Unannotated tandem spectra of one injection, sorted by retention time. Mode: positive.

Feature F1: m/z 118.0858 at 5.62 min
m/z|Intensity
115.055|6
118.085|100

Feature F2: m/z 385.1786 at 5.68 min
m/z|Intensity
86.095|8
98.105|7
200.027|7
201.161|5
266.108|8
315.237|6
323.157|6
324.229|5
342.217|6
345.238|5
360.220|5
361.194|6
383.277|8
385.177|100

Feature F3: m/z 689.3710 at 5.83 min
m/z|Intensity
85.065|5
89.058|12
133.084|22
177.114|8
243.212|5
267.944|5
349.188|6
364.195|5
371.173|5
381.235|5
527.325|12
550.337|6
686.441|6
689.369|100

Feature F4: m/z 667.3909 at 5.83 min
m/z|Intensity
137.133|8
159.117|6
233.226|10
251.242|6
303.319|5
359.222|5
395.281|14
413.292|61
414.291|13
431.276|7
487.319|11
607.304|6
609.304|10
665.445|100

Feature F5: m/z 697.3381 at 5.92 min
m/z|Intensity
316.238|26
517.282|28
575.289|28
577.293|36
578.304|42
634.327|29
635.336|35
636.351|25
637.326|55
638.323|30
667.244|25
674.526|26
687.444|25
695.348|100

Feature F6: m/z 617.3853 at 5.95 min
m/z|Intensity
164.959|9
243.938|8
245.937|11
247.933|11
277.090|15
287.949|14
393.965|10
413.970|8
475.991|12
477.990|14
525.344|9
540.007|24
558.028|9
617.390|100

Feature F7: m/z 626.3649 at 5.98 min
m/z|Intensity
245.936|13
246.919|10
247.932|14
286.070|25
289.937|13
364.206|11
383.225|14
394.982|10
541.012|19
563.286|16
623.031|100
623.308|31
624.033|40
624.301|23

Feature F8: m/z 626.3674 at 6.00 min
m/z|Intensity
124.082|7
247.919|8
443.244|9
478.995|10
541.008|12
563.284|17
622.035|9
623.033|100
623.305|30
623.357|11
624.034|47
624.302|12
624.354|9
624.703|10

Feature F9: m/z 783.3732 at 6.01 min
m/z|Intensity
185.133|12
269.188|14
385.173|20
483.274|14
543.294|14
544.318|12
603.336|16
661.352|12
724.382|19
774.502|18
779.382|16
780.395|16
781.393|64
783.372|100

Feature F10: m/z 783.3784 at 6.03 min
m/z|Intensity
341.245|10
342.258|11
489.154|14
540.316|14
603.343|12
613.314|10
667.338|11
721.374|11
722.365|12
723.364|25
757.539|11
780.402|17
781.397|66
783.386|100

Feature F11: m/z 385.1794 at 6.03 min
m/z|Intensity
83.084|7
91.051|7
92.058|11
125.056|6
133.086|7
147.116|7
167.106|9
183.115|8
214.056|8
233.174|7
327.164|7
365.250|8
374.244|7
385.182|100

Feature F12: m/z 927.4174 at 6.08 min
m/z|Intensity
129.071|6
565.310|6
567.300|6
627.321|4
684.084|6
687.342|11
807.379|8
867.393|8
868.402|6
923.579|5
924.446|5
925.418|19
925.462|17
927.419|100

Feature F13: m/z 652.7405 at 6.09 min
m/z|Intensity
85.101|25
89.060|75
124.078|33
131.068|36
133.085|72
177.110|25
188.101|56
247.204|37
265.172|41
451.227|45
613.356|26
650.749|46
651.086|73
652.740|100

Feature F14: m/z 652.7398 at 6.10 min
m/z|Intensity
89.058|76
117.092|31
133.086|86
168.109|25
177.112|55
221.138|58
247.204|38
407.202|25
451.240|28
645.073|29
646.728|32
650.744|83
651.090|55
652.734|100

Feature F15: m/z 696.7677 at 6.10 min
m/z|Intensity
89.060|64
133.085|70
145.104|39
177.111|42
247.195|36
291.233|35
517.277|30
577.296|33
637.318|100
638.334|49
693.452|41
694.769|60
695.111|55
696.758|87

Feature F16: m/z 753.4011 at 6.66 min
m/z|Intensity
125.101|9
133.088|10
254.152|8
371.294|7
453.293|11
513.321|13
573.342|18
633.361|23
693.392|22
694.387|9
749.446|8
751.429|26
751.519|29
753.399|100

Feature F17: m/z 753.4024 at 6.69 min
m/z|Intensity
511.332|4
513.330|4
631.403|4
633.379|8
634.363|6
691.415|6
693.385|14
694.400|4
749.429|4
749.463|4
750.446|5
751.417|27
751.518|10
753.403|100

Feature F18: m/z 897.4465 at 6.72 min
m/z|Intensity
211.144|5
237.164|6
243.137|7
267.212|4
655.369|6
772.803|5
777.409|10
835.461|5
837.431|9
838.427|7
893.525|5
895.462|26
895.597|22
897.450|100

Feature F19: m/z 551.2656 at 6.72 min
m/z|Intensity
89.058|13
113.129|9
133.085|31
144.078|11
149.138|10
279.210|9
408.226|9
421.229|9
491.296|20
493.312|9
494.306|12
523.267|20
549.337|54
551.267|100

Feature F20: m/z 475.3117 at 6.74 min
m/z|Intensity
85.103|37
89.059|100
124.083|56
133.085|95
146.090|41
155.098|62
178.115|43
188.109|42
254.147|79
293.248|55
353.266|38
363.173|43
464.811|89
473.291|74

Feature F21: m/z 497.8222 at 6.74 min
m/z|Intensity
89.060|23
133.084|10
135.114|10
177.115|19
188.104|9
279.215|8
375.255|9
395.229|13
435.267|22
436.281|8
486.318|12
495.294|100
496.297|37
497.826|55

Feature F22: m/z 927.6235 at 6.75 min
m/z|Intensity
133.087|7
185.132|7
565.351|5
625.373|7
745.408|6
805.445|8
865.459|23
866.451|5
923.488|8
923.676|10
924.507|19
924.691|7
925.477|81
927.621|100

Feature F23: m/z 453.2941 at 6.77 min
m/z|Intensity
85.100|4
89.059|22
133.083|14
150.100|3
166.089|10
177.114|10
188.103|4
212.265|4
232.130|5
351.201|10
351.708|4
437.236|4
442.301|4
453.295|100

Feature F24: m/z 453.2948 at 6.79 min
m/z|Intensity
89.059|8
117.089|4
127.148|4
133.086|7
144.080|4
155.085|4
176.097|4
178.116|4
235.148|4
334.194|4
351.205|5
442.299|6
451.313|5
453.293|100

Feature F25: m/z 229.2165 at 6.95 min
m/z|Intensity
85.100|18
89.058|9
90.060|5
104.080|7
117.090|18
122.108|8
189.114|5
191.159|9
206.890|7
229.217|100

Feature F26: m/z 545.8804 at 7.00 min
m/z|Intensity
79.053|18
80.055|37
81.033|19
89.057|48
117.090|100
133.085|87
186.126|25
221.149|19
439.758|16
535.390|24
537.363|58
537.867|31
543.390|32
545.878|48

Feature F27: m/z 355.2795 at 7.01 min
m/z|Intensity
95.017|4
107.053|5
119.048|4
121.067|3
158.177|3
179.145|5
275.159|5
313.290|7
331.303|21
332.310|7
335.298|3
340.348|4
349.311|3
355.284|100

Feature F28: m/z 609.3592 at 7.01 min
m/z|Intensity
142.939|7
149.134|9
199.128|8
351.241|7
369.275|9
370.284|8
429.293|8
489.320|22
490.347|8
517.751|8
549.346|9
593.933|7
607.363|28
609.360|100

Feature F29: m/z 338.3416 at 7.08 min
m/z|Intensity
86.059|5
107.082|5
109.085|5
125.096|7
149.136|8
153.127|4
172.981|8
277.250|5
297.239|7
303.305|12
321.097|5
321.316|8
322.326|8
338.346|100

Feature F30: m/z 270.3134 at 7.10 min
m/z|Intensity
85.098|16
90.052|9
99.121|10
135.115|7
176.049|6
207.175|6
247.223|9
270.317|100

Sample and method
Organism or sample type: Homo sapiens
Acquired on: maXis
Study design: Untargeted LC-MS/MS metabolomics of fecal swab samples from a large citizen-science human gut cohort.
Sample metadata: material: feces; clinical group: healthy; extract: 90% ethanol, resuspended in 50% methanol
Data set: AmericanGut3K dataset
